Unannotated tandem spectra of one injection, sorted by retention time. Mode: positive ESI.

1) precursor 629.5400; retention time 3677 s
[
#1 267.3029 [4]
#2 271.2133 [10]
#3 289.2452 [6]
#4 341.2873 [100]
#5 342.2816 [38]
#6 343.3025 [26]
#7 345.2729 [28]
#8 555.6443 [4]
#9 611.5800 [4]
#10 612.5037 [5]
]

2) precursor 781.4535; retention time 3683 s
[
#1 339.9362 [11]
#2 389.3531 [41]
#3 407.3870 [100]
#4 640.5672 [12]
#5 656.7304 [11]
#6 657.6136 [10]
#7 721.5080 [20]
#8 722.5086 [23]
#9 763.8095 [11]
#10 764.4483 [26]
]

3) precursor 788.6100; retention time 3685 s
[
#1 184.0371 [100]
#2 184.9826 [6]
#3 603.5945 [51]
#4 647.6649 [14]
#5 729.5561 [3]
#6 770.5704 [2]
]

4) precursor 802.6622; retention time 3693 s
[
#1 184.0045 [100]
#2 184.8754 [4]
#3 603.5455 [10]
#4 617.6486 [5]
#5 661.6489 [45]
#6 743.5656 [2]
#7 759.5534 [5]
#8 784.7460 [2]
]

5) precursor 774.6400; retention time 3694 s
[
#1 184.0125 [100]
#2 184.9118 [4]
#3 385.2735 [4]
#4 390.2957 [15]
#5 589.6267 [3]
#6 633.6060 [12]
#7 731.5482 [12]
#8 756.6449 [5]
]

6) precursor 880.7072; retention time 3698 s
[
#1 184.0063 [100]
#2 579.5779 [24]
#3 580.5188 [27]
#4 581.5314 [34]
#5 604.5961 [38]
#6 605.5836 [55]
#7 621.5481 [17]
#8 739.7057 [60]
#9 821.6754 [32]
#10 863.8153 [16]
]

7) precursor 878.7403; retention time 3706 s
[
#1 184.0203 [2]
#2 577.5851 [3]
#3 579.4771 [70]
#4 603.5753 [100]
#5 605.5443 [2]
#6 819.6509 [15]
#7 861.6434 [17]
]

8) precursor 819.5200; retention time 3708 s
[
#1 184.0285 [100]
#2 184.9924 [18]
#3 445.5290 [36]
#4 463.4056 [79]
#5 634.6284 [38]
#6 673.7813 [12]
#7 678.7805 [11]
#8 695.6475 [15]
#9 801.6940 [15]
#10 802.6277 [12]
]

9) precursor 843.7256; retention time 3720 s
[
#1 184.0209 [100]
#2 459.2449 [10]
#3 505.2837 [21]
#4 506.2247 [5]
#5 658.5233 [6]
#6 681.7554 [18]
#7 719.7197 [6]
#8 784.6487 [5]
#9 785.6962 [5]
#10 825.7274 [35]
]

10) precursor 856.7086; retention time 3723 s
[
#1 184.0016 [100]
#2 184.8664 [2]
#3 575.5339 [3]
#4 592.5840 [3]
#5 601.4775 [6]
#6 715.6669 [11]
#7 769.5659 [6]
#8 796.8638 [2]
#9 797.6732 [3]
#10 838.6959 [3]
]

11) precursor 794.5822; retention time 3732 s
[
#1 183.9796 [100]
#2 495.4929 [4]
#3 521.4757 [6]
#4 523.4460 [17]
#5 535.5211 [4]
#6 549.4382 [6]
#7 551.5541 [6]
#8 614.6455 [7]
#9 653.5483 [91]
#10 735.4794 [27]
]

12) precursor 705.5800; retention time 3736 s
[
#1 184.0238 [100]
#2 184.9955 [6]
#3 186.0419 [2]
#4 579.3736 [18]
#5 687.6380 [14]
]

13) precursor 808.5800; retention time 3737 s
[
#1 183.9934 [70]
#2 420.2897 [5]
#3 448.4109 [7]
#4 535.4785 [8]
#5 537.5055 [18]
#6 549.5776 [7]
#7 625.6235 [16]
#8 749.5130 [100]
#9 750.4806 [11]
#10 790.6932 [7]
]

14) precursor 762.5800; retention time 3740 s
[
#1 184.0125 [100]
#2 185.0067 [23]
#3 185.9868 [10]
#4 378.2690 [2]
#5 577.5445 [36]
#6 621.6304 [12]
]

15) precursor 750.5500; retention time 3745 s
[
#1 184.0317 [6]
#2 359.2469 [7]
#3 361.2492 [17]
#4 364.2497 [100]
#5 365.2465 [6]
#6 387.2496 [44]
#7 390.2578 [65]
#8 392.2663 [20]
#9 609.5568 [12]
#10 732.6075 [32]
]

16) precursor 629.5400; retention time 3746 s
[
#1 267.2173 [7]
#2 271.2048 [10]
#3 289.2176 [7]
#4 327.2462 [4]
#5 341.2787 [100]
#6 342.2809 [42]
#7 343.2641 [21]
#8 345.2542 [24]
#9 555.6292 [3]
#10 611.5546 [5]
]

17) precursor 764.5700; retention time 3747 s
[
#1 102.1270 [3]
#2 184.0719 [100]
#3 185.0755 [20]
#4 186.0762 [16]
#5 187.0792 [4]
#6 493.4199 [3]
#7 623.4945 [3]
]

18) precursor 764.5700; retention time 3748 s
[
#1 184.0384 [33]
#2 378.2756 [16]
#3 465.3613 [21]
#4 493.4423 [58]
#5 521.4854 [20]
#6 547.4805 [18]
#7 579.5758 [30]
#8 623.5449 [100]
#9 746.7404 [9]
#10 747.7418 [12]
]

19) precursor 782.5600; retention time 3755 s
[
#1 184.0038 [28]
#2 408.4172 [3]
#3 509.4999 [2]
#4 599.5259 [18]
#5 641.6042 [4]
#6 723.5396 [100]
#7 724.4913 [4]
]

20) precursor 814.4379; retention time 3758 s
[
#1 184.0100 [62]
#2 392.2786 [30]
#3 420.3222 [13]
#4 423.3955 [13]
#5 476.4164 [43]
#6 629.5893 [100]
#7 755.5585 [8]
#8 795.8248 [9]
#9 796.7305 [22]
#10 797.6947 [8]
]

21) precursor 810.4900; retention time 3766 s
[
#1 184.0517 [6]
#2 339.9920 [14]
#3 340.9977 [3]
#4 417.4564 [20]
#5 418.4714 [43]
#6 435.4591 [47]
#7 436.4641 [100]
#8 751.5826 [4]
#9 792.5993 [8]
#10 793.4871 [22]
]

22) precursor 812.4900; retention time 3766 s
[
#1 184.0097 [19]
#2 418.4376 [16]
#3 435.4390 [9]
#4 436.4786 [36]
#5 437.4412 [10]
#6 438.4738 [13]
#7 627.5551 [100]
#8 725.5712 [6]
#9 752.6045 [9]
#10 795.5149 [13]
]

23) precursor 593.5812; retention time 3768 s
[
#1 183.1361 [30]
#2 239.2560 [23]
#3 281.2605 [63]
#4 309.2768 [58]
#5 319.3624 [27]
#6 327.3250 [23]
#7 337.3765 [100]
#8 575.6614 [45]
#9 576.4331 [22]
#10 585.1218 [99]
]

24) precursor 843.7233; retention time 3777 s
[
#1 184.0101 [100]
#2 459.2876 [7]
#3 505.2405 [13]
#4 506.3117 [2]
#5 658.7154 [5]
#6 719.7277 [2]
#7 729.5120 [2]
#8 785.6677 [3]
#9 825.7388 [31]
#10 826.6410 [6]
]

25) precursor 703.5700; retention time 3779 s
[
#1 184.0426 [100]
#2 339.2750 [2]
#3 364.2633 [10]
#4 365.2740 [10]
#5 685.6074 [19]
]

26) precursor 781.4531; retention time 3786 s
[
#1 184.0309 [15]
#2 389.3776 [43]
#3 392.2730 [14]
#4 407.3790 [100]
#5 510.4773 [13]
#6 640.6663 [17]
#7 721.5214 [32]
#8 722.5101 [43]
#9 763.6828 [19]
#10 764.4775 [34]
]

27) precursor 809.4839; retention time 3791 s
[
#1 184.0658 [8]
#2 340.0090 [9]
#3 417.4307 [41]
#4 434.3191 [2]
#5 435.4604 [100]
#6 749.5781 [11]
#7 750.6276 [8]
#8 792.5093 [21]
]

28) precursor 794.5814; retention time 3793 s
[
#1 184.0296 [100]
#2 521.5490 [11]
#3 523.4920 [28]
#4 537.5411 [7]
#5 549.5283 [7]
#6 551.5924 [6]
#7 653.5825 [87]
#8 735.6179 [35]
#9 776.8051 [6]
#10 794.5860 [21]
]

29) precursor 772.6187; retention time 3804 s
[
#1 184.0055 [100]
#2 185.0056 [3]
#3 195.0042 [4]
#4 433.2791 [4]
#5 600.5706 [4]
#6 631.5605 [22]
#7 729.5529 [24]
#8 730.5966 [7]
#9 754.5950 [4]
#10 755.6813 [3]
]

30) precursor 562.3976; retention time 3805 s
[
#1 255.2004 [15]
#2 262.2200 [9]
#3 266.2685 [8]
#4 502.5680 [14]
#5 526.5631 [9]
#6 532.6105 [12]
#7 543.6078 [9]
#8 544.5959 [100]
#9 545.4775 [46]
#10 552.5648 [8]
]

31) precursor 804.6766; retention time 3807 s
[
#1 184.0278 [96]
#2 420.4545 [7]
#3 533.5557 [7]
#4 605.5848 [100]
#5 619.6266 [9]
#6 621.6282 [6]
#7 663.6589 [11]
#8 745.5345 [35]
#9 746.5352 [7]
#10 787.6624 [8]
]

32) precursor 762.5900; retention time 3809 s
[
#1 184.0205 [100]
#2 185.0016 [24]
#3 186.0028 [10]
#4 378.3208 [3]
#5 577.5677 [39]
#6 621.6265 [4]
#7 762.5964 [3]
]

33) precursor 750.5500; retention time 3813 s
[
#1 184.0255 [5]
#2 359.2375 [8]
#3 361.2411 [17]
#4 364.2363 [100]
#5 365.2753 [7]
#6 387.2769 [46]
#7 390.2805 [72]
#8 392.2810 [20]
#9 609.6042 [15]
#10 732.5526 [32]
]

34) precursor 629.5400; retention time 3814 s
[
#1 267.2816 [6]
#2 271.1941 [10]
#3 289.2883 [8]
#4 341.2736 [100]
#5 342.2776 [46]
#6 343.2760 [26]
#7 345.2535 [26]
#8 555.5780 [4]
#9 611.4911 [4]
#10 612.5156 [4]
]

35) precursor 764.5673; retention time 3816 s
[
#1 102.1269 [21]
#2 109.1002 [2]
#3 184.0717 [100]
#4 185.0754 [19]
#5 186.0761 [16]
#6 623.4967 [3]
]

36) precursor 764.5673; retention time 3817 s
[
#1 184.0154 [36]
#2 378.2910 [19]
#3 493.4739 [25]
#4 495.5794 [15]
#5 521.5352 [15]
#6 579.6016 [35]
#7 605.6226 [13]
#8 623.5410 [100]
#9 705.5997 [12]
#10 746.6447 [20]
]

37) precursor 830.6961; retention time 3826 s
[
#1 184.0159 [100]
#2 631.6035 [3]
#3 645.5565 [4]
#4 647.5619 [3]
#5 668.7026 [7]
#6 689.6758 [77]
#7 705.6218 [2]
#8 771.5166 [11]
#9 772.5053 [3]
#10 813.7300 [3]
]

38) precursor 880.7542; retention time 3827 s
[
#1 95.0846 [2]
#2 101.0591 [4]
#3 111.0433 [7]
#4 129.0536 [2]
#5 184.0718 [100]
#6 185.0792 [4]
#7 265.2505 [2]
#8 579.4545 [5]
#9 605.5439 [23]
]

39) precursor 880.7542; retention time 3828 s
[
#1 553.4803 [3]
#2 579.4856 [53]
#3 581.4984 [14]
#4 605.5741 [100]
#5 606.1894 [3]
#6 863.6544 [20]
]

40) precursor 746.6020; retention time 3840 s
[
#1 183.9913 [100]
#2 605.5536 [62]
#3 703.5121 [10]
#4 728.6284 [3]
]

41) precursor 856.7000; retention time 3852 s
[
#1 184.0113 [100]
#2 554.5130 [14]
#3 555.4707 [17]
#4 580.5590 [22]
#5 581.5652 [36]
#6 769.5251 [18]
#7 770.5393 [10]
#8 797.6401 [13]
#9 838.9387 [6]
#10 839.8233 [18]
]

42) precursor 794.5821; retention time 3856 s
[
#1 184.0367 [60]
#2 495.4793 [21]
#3 521.4739 [40]
#4 523.5065 [100]
#5 535.5097 [17]
#6 549.5324 [40]
#7 577.5471 [14]
#8 653.5969 [61]
#9 735.5831 [22]
#10 777.7429 [14]
]

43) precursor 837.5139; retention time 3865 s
[
#1 184.0052 [5]
#2 339.9666 [10]
#3 445.4651 [55]
#4 463.4631 [100]
#5 464.0643 [4]
#6 651.5735 [3]
#7 652.5675 [20]
#8 777.6006 [4]
#9 778.6680 [13]
#10 820.3634 [16]
]

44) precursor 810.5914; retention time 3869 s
[
#1 184.0085 [91]
#2 436.4326 [20]
#3 537.5762 [36]
#4 551.6036 [20]
#5 625.5657 [34]
#6 627.5497 [17]
#7 630.6710 [39]
#8 648.6274 [20]
#9 751.5588 [100]
#10 752.5837 [14]
]

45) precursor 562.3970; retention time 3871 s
[
#1 237.2465 [13]
#2 255.2657 [13]
#3 264.2292 [10]
#4 300.2118 [12]
#5 520.6915 [10]
#6 526.6499 [15]
#7 527.5126 [14]
#8 544.5272 [100]
#9 545.4073 [23]
#10 554.6830 [14]
]

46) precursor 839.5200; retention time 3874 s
[
#1 445.5027 [45]
#2 446.5001 [31]
#3 447.4734 [49]
#4 463.4714 [91]
#5 464.4935 [66]
#6 465.5131 [100]
#7 654.7054 [34]
#8 779.7291 [18]
#9 780.7585 [18]
#10 822.5647 [26]
]

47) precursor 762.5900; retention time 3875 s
[
#1 184.0199 [100]
#2 184.9966 [25]
#3 186.0191 [11]
#4 378.2601 [4]
#5 577.5621 [50]
#6 621.6512 [4]
#7 744.5637 [2]
]

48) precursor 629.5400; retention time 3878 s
[
#1 203.1226 [4]
#2 267.2745 [6]
#3 271.2210 [10]
#4 289.2781 [6]
#5 341.2987 [100]
#6 342.3004 [41]
#7 343.2779 [23]
#8 345.2492 [28]
#9 573.5706 [4]
#10 611.6506 [7]
]

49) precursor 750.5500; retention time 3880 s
[
#1 184.0361 [6]
#2 359.2687 [7]
#3 361.2596 [18]
#4 364.2570 [100]
#5 365.3238 [7]
#6 387.2910 [46]
#7 390.2720 [75]
#8 392.3663 [22]
#9 609.5729 [13]
#10 732.5741 [31]
]

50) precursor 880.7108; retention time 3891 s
[
#1 183.9935 [28]
#2 197.1085 [17]
#3 286.9334 [17]
#4 535.4943 [87]
#5 579.5183 [57]
#6 605.6364 [25]
#7 607.5550 [26]
#8 621.6137 [29]
#9 793.4678 [13]
#10 863.8207 [100]
]

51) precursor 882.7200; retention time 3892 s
[
#1 184.0412 [60]
#2 282.9749 [29]
#3 535.4728 [43]
#4 601.6229 [23]
#5 622.4946 [63]
#6 623.5753 [39]
#7 625.6010 [22]
#8 795.5899 [35]
#9 864.8370 [28]
#10 865.7546 [100]
]

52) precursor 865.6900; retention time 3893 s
[
#1 197.0267 [80]
#2 198.0268 [22]
#3 509.3339 [24]
#4 669.7234 [20]
#5 780.5995 [24]
#6 783.6425 [39]
#7 806.6744 [100]
#8 833.7355 [45]
#9 834.9033 [20]
#10 847.6838 [41]
]

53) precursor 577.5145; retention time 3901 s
[
#1 151.1576 [2]
#2 237.2251 [4]
#3 239.1931 [15]
#4 247.2004 [6]
#5 265.2113 [28]
#6 321.2595 [11]
#7 503.4980 [5]
#8 559.5790 [3]
#9 569.0121 [3]
#10 577.5230 [100]
]

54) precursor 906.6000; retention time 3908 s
[
#1 184.0293 [35]
#2 561.5732 [100]
#3 605.6392 [30]
#4 646.6580 [37]
#5 649.5488 [20]
#6 770.5891 [24]
#7 821.5164 [31]
#8 847.6398 [47]
#9 888.8296 [21]
#10 889.7075 [87]
]

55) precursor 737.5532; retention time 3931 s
[
#1 121.0996 [7]
#2 155.0088 [26]
#3 184.0715 [100]
#4 185.0751 [28]
#5 186.0762 [23]
#6 195.2002 [5]
#7 211.0340 [10]
#8 368.9395 [6]
#9 490.3165 [6]
#10 571.7219 [6]
]

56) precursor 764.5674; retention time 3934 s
[
#1 102.1269 [18]
#2 184.0719 [100]
#3 185.0754 [18]
#4 186.0762 [16]
#5 187.0803 [3]
]

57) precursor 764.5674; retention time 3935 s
[
#1 183.9982 [38]
#2 185.0482 [10]
#3 186.0594 [10]
#4 378.3439 [15]
#5 493.4713 [13]
#6 521.5928 [9]
#7 579.5966 [30]
#8 623.6205 [100]
#9 705.5043 [15]
#10 746.8530 [14]
]

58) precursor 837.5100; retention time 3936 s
[
#1 184.0178 [16]
#2 445.4695 [35]
#3 463.5595 [55]
#4 564.5752 [9]
#5 651.7168 [12]
#6 652.5831 [100]
#7 777.6209 [14]
#8 778.6486 [53]
#9 819.6398 [8]
#10 820.5079 [8]
]

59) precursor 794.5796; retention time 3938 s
[
#1 184.0102 [98]
#2 495.4806 [25]
#3 521.5033 [35]
#4 523.4943 [59]
#5 535.5179 [17]
#6 549.5355 [46]
#7 577.5533 [12]
#8 653.5855 [100]
#9 735.5206 [42]
#10 777.6961 [12]
]

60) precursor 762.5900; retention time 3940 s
[
#1 184.0166 [100]
#2 185.0084 [23]
#3 186.0081 [9]
#4 378.3351 [4]
#5 577.5598 [47]
#6 621.5747 [3]
#7 744.5294 [2]
]

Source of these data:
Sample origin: Homo sapiens
Mass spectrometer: LTQ Orbitrap Velos
Preparation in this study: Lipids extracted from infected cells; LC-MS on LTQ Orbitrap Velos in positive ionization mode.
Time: 0 h post-infection
Material: cells
Dose: MOI 5
Strain: 2B4
Method: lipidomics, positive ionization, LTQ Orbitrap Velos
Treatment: mock infection
Study: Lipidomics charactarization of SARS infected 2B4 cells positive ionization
